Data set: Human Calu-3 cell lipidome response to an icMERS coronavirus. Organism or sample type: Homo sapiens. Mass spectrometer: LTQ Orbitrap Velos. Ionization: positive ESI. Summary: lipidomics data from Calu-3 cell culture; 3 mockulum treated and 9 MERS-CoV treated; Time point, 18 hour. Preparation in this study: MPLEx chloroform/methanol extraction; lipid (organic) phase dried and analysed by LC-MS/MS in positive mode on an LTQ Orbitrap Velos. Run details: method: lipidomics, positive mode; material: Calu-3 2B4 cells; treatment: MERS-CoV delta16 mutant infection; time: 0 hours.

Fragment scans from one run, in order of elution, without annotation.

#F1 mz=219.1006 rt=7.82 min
57.076:161
135.009:176
145.085:44
149.079:149
158.999:84
161.036:82
163.140:81
173.186:76
175.215:95
177.085:162
177.948:50
190.201:53
191.116:1000
192.136:347
201.220:640
209.190:120
210.144:63

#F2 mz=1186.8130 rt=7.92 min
767.388:429
805.951:124
878.538:218
960.548:348
1081.328:178
1088.583:228
1099.801:449
1100.484:457
1105.466:297
1121.756:383
1123.963:339
1125.912:262
1129.039:258
1142.717:259
1150.719:261
1155.556:386
1168.288:166
1169.449:1000

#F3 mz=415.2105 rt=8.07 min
118.982:1000
126.900:44
132.915:65
277.059:54
295.073:177
397.233:50

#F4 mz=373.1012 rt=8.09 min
149.077:113
167.011:113
187.071:411
233.080:112
253.163:152
255.083:109
257.214:329
261.141:125
288.286:115
299.222:128
313.274:626
327.233:191
337.340:151
341.264:137
354.334:146
355.231:1000
356.236:984
364.686:114

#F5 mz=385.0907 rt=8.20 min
103.050:130
175.114:207
183.130:132
193.000:94
243.139:107
255.127:70
283.345:78
307.267:87
311.194:148
325.232:269
327.074:126
337.398:123
338.179:83
341.068:1000
353.205:99
366.366:288
367.248:674
368.296:87

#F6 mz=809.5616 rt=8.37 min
398.351:385
399.292:157
416.411:78
432.292:118
433.416:93
434.199:1000
624.353:125
669.345:79
694.489:81
712.803:89
723.331:93
724.616:241
779.829:180
787.822:88
791.410:113
792.173:123
792.791:260
794.050:116

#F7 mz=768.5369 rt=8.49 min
376.248:238
393.352:587
465.307:1000
485.231:508
487.327:335
637.427:232
668.405:256
670.489:743
683.219:600
684.107:234
706.054:267
708.941:509
710.734:263
725.108:326
732.424:255
750.252:591
751.401:392
760.125:332

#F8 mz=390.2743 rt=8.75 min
209.096:105
292.232:138
293.205:434
302.190:184
304.832:64
306.266:266
307.204:556
308.233:48
316.256:263
332.265:73
333.279:46
334.353:50
346.095:46
354.353:49
355.321:46
371.360:45
372.291:1000
373.251:186

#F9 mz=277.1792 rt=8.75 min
93.070:147
95.085:59
109.101:725
135.081:147
137.096:210
149.060:1000
155.107:71
177.091:49
189.128:173
201.128:68
203.107:42
215.143:196
217.159:389
221.118:316
249.221:61
259.133:44
259.170:280
277.178:782

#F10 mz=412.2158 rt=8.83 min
169.155:60
310.105:63
311.200:151
327.277:161
328.194:285
329.253:338
330.205:62
337.193:281
338.222:484
339.272:103
351.273:189
352.270:63
353.362:116
354.294:92
366.331:79
393.343:289
394.309:1000
395.354:512

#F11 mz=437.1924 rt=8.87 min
140.041:180
183.131:43
210.254:195
228.136:104
310.243:106
321.256:41
333.341:77
336.292:42
377.389:168
379.284:1000
391.322:103
392.381:85
405.284:43
419.287:552
420.350:239

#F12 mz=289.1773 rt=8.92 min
88.057:117
106.015:514
149.044:175
151.063:65
167.103:73
177.073:97
215.035:90
227.173:222
229.148:121
231.164:119
233.177:108
243.111:218
245.211:111
247.132:66
261.226:129
270.315:93
271.150:1000
272.143:63

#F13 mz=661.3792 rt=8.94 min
311.181:172
521.434:338
548.712:456
549.471:212
576.240:314
585.113:207
597.745:160
601.290:251
602.456:167
609.252:201
617.213:174
618.221:160
619.052:182
627.564:309
632.619:250
633.690:1000
643.295:908
644.341:629

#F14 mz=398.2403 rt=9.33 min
229.138:146
271.221:99
297.239:173
311.221:101
314.201:237
324.220:206
334.377:100
335.337:113
338.308:239
339.365:124
342.285:213
353.324:392
356.102:100
363.007:536
366.309:107
380.292:1000
381.338:800
389.734:102

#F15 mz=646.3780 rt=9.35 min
111.044:174
129.054:189
140.143:259
181.214:51
183.102:201
201.112:623
255.158:103
329.160:71
355.340:61
395.267:86
401.215:169
469.216:55
507.390:133
515.365:56
533.407:73
534.401:1000
601.518:154
628.505:97

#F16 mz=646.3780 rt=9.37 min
201.053:90
329.176:61
401.231:161
529.292:263
534.419:478
583.353:74
600.684:53
601.347:1000
602.644:43

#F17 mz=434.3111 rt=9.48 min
323.015:67
360.276:42
375.162:50
376.423:233
392.397:58
416.360:1000
417.393:126

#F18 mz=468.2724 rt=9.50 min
171.140:152
295.191:65
309.247:63
334.944:66
350.288:63
365.278:150
379.402:88
393.328:108
394.308:68
408.465:131
409.386:130
410.357:434
422.426:122
423.288:109
449.485:202
450.314:485
451.383:1000
459.682:83

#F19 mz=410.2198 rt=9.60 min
140.064:200
308.238:71
325.019:69
326.222:99
327.200:299
328.199:108
336.257:366
337.346:90
349.257:80
350.289:119
351.361:145
357.352:260
374.307:141
375.353:247
378.379:76
391.383:383
392.324:1000
393.351:478

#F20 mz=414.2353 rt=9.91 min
267.168:91
301.103:202
302.134:90
325.245:96
328.932:87
330.383:114
353.158:172
354.216:176
355.250:102
356.197:329
357.214:162
358.164:89
373.179:104
379.302:110
395.341:206
396.266:1000
397.218:942
405.354:152

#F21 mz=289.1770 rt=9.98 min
88.066:107
106.017:438
107.092:89
148.999:261
166.992:161
189.023:60
201.161:61
203.216:45
227.210:262
228.188:52
229.163:99
231.177:82
233.146:75
243.139:216
245.100:77
247.229:84
261.259:179
271.207:1000

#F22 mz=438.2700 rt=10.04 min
194.935:48
206.132:53
210.185:130
211.190:100
215.753:44
227.212:74
228.215:62
291.194:98
294.981:57
306.309:54
308.197:363
309.200:663
325.915:41
375.248:622
379.709:49
392.255:119
393.258:1000
438.269:209

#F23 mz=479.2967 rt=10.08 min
359.234:45
360.230:48
392.261:1000
402.337:54
405.303:51
418.784:56
419.489:120
421.126:156
423.231:54
434.162:92
435.234:41
447.350:49
453.058:40
461.369:333
462.366:125

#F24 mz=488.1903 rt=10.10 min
340.256:125
375.253:124
376.417:71
441.233:82
470.375:279
471.229:1000

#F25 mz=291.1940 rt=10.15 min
123.039:118
149.076:94
151.122:182
163.130:49
169.150:112
175.096:75
190.153:104
207.109:151
229.115:84
231.164:69
233.092:50
245.246:64
249.155:41
255.168:56
263.303:46
273.166:1000
274.158:45

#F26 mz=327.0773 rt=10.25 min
104.981:93
205.088:839
249.098:234
250.989:62
308.323:53
309.197:1000

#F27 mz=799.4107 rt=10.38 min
128.954:48
146.884:43
207.998:119
339.834:43
400.869:40
422.183:85
504.299:43
555.332:44
667.262:97
668.361:42
677.277:43
679.249:49
691.169:52
694.265:704
695.270:1000

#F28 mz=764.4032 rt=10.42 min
287.137:118
301.247:549
315.187:125
487.326:637
501.357:892
629.403:97
687.459:1000
747.447:93

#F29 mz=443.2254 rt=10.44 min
129.008:168
210.950:402
215.188:184
229.168:825
297.251:300
339.271:460
341.079:148
343.166:144
355.384:185
357.331:165
369.295:192
383.156:355
385.329:409
397.208:187
399.078:310
407.306:213
425.278:1000
426.327:499

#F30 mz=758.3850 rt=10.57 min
101.059:109
111.044:408
129.055:473
132.044:210
147.065:124
150.055:60
183.102:287
201.112:1000
255.159:111
269.092:142
323.139:972
329.159:65
335.139:89
341.150:100
401.217:122
451.185:74
535.245:82
541.255:73

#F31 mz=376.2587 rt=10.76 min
151.087:26
209.129:50
259.061:18
260.190:12
274.219:42
275.124:23
291.199:66
292.150:81
293.159:275
302.182:110
306.231:61
317.299:17
318.173:18
341.305:23
357.306:24
358.269:223
359.210:22
376.254:1000

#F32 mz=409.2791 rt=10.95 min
193.133:76
195.111:62
255.175:75
269.225:56
287.184:76
293.269:111
310.326:126
311.255:207
321.348:83
335.246:56
336.284:93
349.328:264
351.331:104
363.360:222
374.407:76
377.326:76
391.216:1000
392.282:291

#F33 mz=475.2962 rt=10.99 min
363.160:150
373.297:51
376.273:157
419.225:1000

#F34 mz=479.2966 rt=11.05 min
135.163:220
135.925:256
195.003:413
253.822:269
274.237:238
285.244:377
308.196:708
322.032:265
349.810:285
350.241:326
367.269:1000
392.254:862
448.341:278

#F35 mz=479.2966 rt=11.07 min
176.994:110
194.960:202
206.988:107
367.284:359
377.240:186
392.280:735
393.203:109
394.161:183
405.374:167
419.362:509
421.309:165
433.282:174
434.419:254
444.426:125
460.661:303
461.367:1000
462.357:182
470.112:127

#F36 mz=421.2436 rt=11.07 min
235.119:104
236.127:79
253.130:61
291.194:1000
320.185:47
321.143:55
337.187:67
375.252:388
376.259:608

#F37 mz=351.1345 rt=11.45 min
109.101:53
138.153:99
149.085:48
185.106:86
193.123:47
221.017:46
229.158:100
255.082:45
291.254:100
293.233:135
295.291:70
305.280:41
309.257:79
315.277:64
323.297:49
333.254:1000
334.344:43

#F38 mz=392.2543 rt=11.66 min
290.182:56
306.181:260
307.185:834
308.193:1000
374.244:556

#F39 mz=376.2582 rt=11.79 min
209.108:38
275.221:20
290.792:14
292.141:184
293.139:284
294.175:22
302.109:133
303.184:17
306.172:53
318.276:18
341.238:12
357.400:20
358.257:243
359.265:73
376.257:1000

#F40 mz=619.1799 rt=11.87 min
148.923:518
192.958:854
199.056:115
235.079:169
261.101:109
341.167:185
385.182:757
386.241:85
439.369:64
453.238:174
506.551:140
507.438:81
533.156:1000
534.159:199
541.512:158
559.181:77
601.236:495
602.380:467

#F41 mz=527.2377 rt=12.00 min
199.018:128
313.168:219
337.251:112
350.307:108
372.261:109
397.251:134
425.316:189
437.402:136
442.217:189
453.372:178
467.293:316
468.485:218
469.344:245
471.182:127
482.748:259
509.443:1000
510.444:339
518.694:112

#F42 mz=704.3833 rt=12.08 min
186.971:83
201.036:54
241.115:171
255.099:144
287.082:199
301.141:474
373.193:92
387.184:233
427.336:128
441.219:453
487.261:1000
515.247:159
569.442:65
573.382:266
615.322:262
627.408:444
633.338:96
687.445:116

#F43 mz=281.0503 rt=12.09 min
95.085:6
97.026:7
109.101:9
121.102:5
123.117:12
135.117:5
149.133:6
151.148:6
221.141:9
245.226:8
263.200:10
263.237:14
265.020:11
281.051:1000

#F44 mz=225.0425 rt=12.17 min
97.133:60
105.038:184
109.056:161
111.123:52
123.075:356
127.076:99
137.039:159
151.164:121
165.165:67
169.064:64
179.177:409
183.113:52
189.230:94
207.109:701
208.057:296
209.047:1000
210.085:64
211.033:144

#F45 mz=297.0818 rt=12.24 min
112.923:41
134.976:44
195.046:45
237.119:49
251.247:63
255.210:117
261.210:94
278.248:41
279.215:1000
281.030:974

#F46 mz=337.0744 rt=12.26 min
149.080:79
165.084:55
183.056:46
191.125:49
207.026:60
211.110:46
215.107:110
221.161:73
235.182:51
249.221:81
250.997:50
277.172:116
279.145:122
291.244:88
295.259:50
301.309:108
309.232:95
319.330:1000

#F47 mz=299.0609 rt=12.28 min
134.929:689
155.001:142
177.020:1000
197.110:188
198.961:690
215.096:260
225.107:235
239.155:460
243.086:179
253.080:192
256.232:135
257.194:188
263.295:168
271.255:391
280.214:129
281.164:869
282.085:133
282.977:502

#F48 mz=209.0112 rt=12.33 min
71.099:61
85.007:46
109.045:59
111.028:66
120.951:68
123.095:87
135.006:100
139.160:44
149.006:225
152.191:41
153.105:74
162.974:132
167.040:160
168.070:79
181.041:97
191.163:1000
192.131:56

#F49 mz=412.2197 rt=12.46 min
257.090:51
313.153:186
355.150:1000
356.158:661
412.221:402

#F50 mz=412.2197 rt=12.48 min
313.141:88
355.149:335
356.148:1000
369.213:162
394.329:43
395.349:53

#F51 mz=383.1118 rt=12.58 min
148.930:1000
163.001:147
217.061:1000
246.110:68
261.152:225
263.238:66
281.123:87
283.310:54
297.038:726
309.307:58
323.090:146
324.225:80
325.295:99
327.154:85
329.282:54
337.282:73
365.285:450
366.350:60

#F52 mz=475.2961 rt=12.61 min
100.112:294
155.011:40
251.047:57
307.110:395
363.172:1000
376.260:554
401.188:68
419.201:145

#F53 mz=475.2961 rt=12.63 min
363.183:174
376.270:169
419.219:1000

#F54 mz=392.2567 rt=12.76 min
306.181:181
307.185:540
308.187:1000
374.243:210

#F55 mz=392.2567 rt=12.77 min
289.214:43
290.181:93
306.231:204
307.230:710
308.193:581
309.179:42
374.307:1000

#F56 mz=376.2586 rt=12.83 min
209.080:86
292.192:1000
293.207:531
294.247:49
302.227:216
306.298:81
357.316:66
358.296:447
359.283:124

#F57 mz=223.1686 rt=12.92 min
109.127:78
113.104:53
122.997:126
135.092:70
139.067:191
147.112:121
149.008:121
152.095:66
163.096:90
165.059:201
167.123:100
177.041:130
181.972:100
187.157:127
195.229:96
204.141:285
205.097:1000
207.073:121

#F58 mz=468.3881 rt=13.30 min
104.107:92
149.023:630
184.073:312
199.075:46
217.086:586
235.097:335
297.039:159
383.113:515
401.123:1000

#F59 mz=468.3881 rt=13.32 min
104.045:43
148.952:40
184.028:156
199.025:60
217.055:47
235.069:315
303.182:55
383.142:1000
401.138:324
433.168:44
450.334:408
451.397:585

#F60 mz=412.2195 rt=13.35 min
313.153:212
355.151:1000
356.159:786
369.215:44
412.221:779
